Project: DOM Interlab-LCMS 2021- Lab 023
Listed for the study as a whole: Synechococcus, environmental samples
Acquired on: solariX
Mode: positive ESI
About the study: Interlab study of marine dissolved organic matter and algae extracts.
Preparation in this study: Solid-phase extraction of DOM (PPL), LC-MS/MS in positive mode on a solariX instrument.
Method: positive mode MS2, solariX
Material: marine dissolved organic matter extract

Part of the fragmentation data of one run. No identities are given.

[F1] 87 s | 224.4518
154.969 3
172.979 6
182.964 14
183.964 4
184.961 4
190.990 18
191.991 6
192.987 6
200.974 27
201.975 6
202.972 8
218.985 100
219.986 23
219.988 4
220.983 26
221.983 3

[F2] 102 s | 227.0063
151.380 14
158.965 100
188.965 21
215.459 30

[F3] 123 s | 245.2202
170.082 5
176.970 4
186.101 89
187.104 6
197.093 9
199.109 6
204.088 18
209.093 33
222.099 4
227.104 10
230.091 100
231.094 10

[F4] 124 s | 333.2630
176.969 6
186.101 22
230.127 7
245.115 100
246.118 18
274.117 7
303.120 7

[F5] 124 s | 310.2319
176.970 4
186.101 10
245.115 100
292.141 7

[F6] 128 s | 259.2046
170.082 6
184.085 6
204.088 7
211.109 6
212.080 8
213.088 13
223.109 21
241.120 6
244.107 100
245.110 10
250.166 4

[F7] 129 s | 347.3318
174.075 2
244.107 21
259.130 100
260.134 6
288.133 4
314.113 3
331.152 2
332.123 3
344.763 2

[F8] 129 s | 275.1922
167.082 15
176.970 16
213.088 16
227.104 28
259.130 16
260.102 61
260.134 100

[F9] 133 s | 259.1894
176.970 19
213.088 15
223.109 29
236.114 16
244.107 100
250.166 27
257.249 23

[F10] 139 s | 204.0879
176.970 17
180.581 100

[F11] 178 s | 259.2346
170.082 7
176.970 4
184.085 6
185.093 4
186.077 4
204.088 27
211.109 7
212.080 8
213.088 16
223.109 21
241.120 6
244.107 100
245.110 10

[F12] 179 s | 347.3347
174.075 3
212.080 3
259.130 100
260.134 3
261.135 3
288.133 6
314.113 3
317.136 3
332.123 3
